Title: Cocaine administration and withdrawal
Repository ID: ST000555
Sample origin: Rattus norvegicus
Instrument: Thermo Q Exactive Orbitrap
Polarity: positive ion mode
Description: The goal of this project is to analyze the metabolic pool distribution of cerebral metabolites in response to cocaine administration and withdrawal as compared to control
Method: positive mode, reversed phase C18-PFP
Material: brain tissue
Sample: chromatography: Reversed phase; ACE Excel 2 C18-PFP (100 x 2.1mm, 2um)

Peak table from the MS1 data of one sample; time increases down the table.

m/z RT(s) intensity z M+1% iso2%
330.8 164 2.6e4 - - -
350.9 165 9.5e4 1 33 -
704.8 165 7.1e4 1 29 26
350.0 165 6.8e4 - - -
932.3 165 3.8e4 - - -
573.6 165 3.4e4 - - -
940.2 165 3.4e4 - - -
371.9 165 3.4e4 - - -
956.7 165 3.0e4 - - -
748.7 165 3.0e4 - - -
384.1 165 3.0e4 1 41 -
746.4 165 2.8e4 - - -
288.3 165 2.8e4 - - -
353.8 165 2.6e4 - - -
438.0 165 1.0e5 - - -
865.7 165 5.5e4 - - -
837.1 165 5.0e4 - - -
662.5 165 3.5e4 - - -
703.1 165 2.9e4 - - -
702.3 165 2.8e4 - - -
665.7 165 2.7e4 - - -
928.7 165 2.6e4 - - -
887.4 165 2.6e4 - - -
669.7 165 7.5e4 1 63 -
671.9 165 6.8e4 1 44 -
554.6 165 6.7e4 - - -
692.6 165 4.9e4 - - -
557.9 165 3.7e4 - - -
527.0 165 3.5e4 - - -
896.3 165 2.6e4 - - -
457.3 166 5.6e4 - - -
815.8 166 3.6e4 1 37 -
561.6 166 3.6e4 - - -
986.4 166 3.5e4 - - -
681.8 166 3.5e4 - - -
737.6 166 2.9e4 - - -
703.6 166 2.8e4 - - -
543.5 166 2.7e4 - - -
590.9 166 2.6e4 - - -
618.4 166 5.5e4 1 46 -
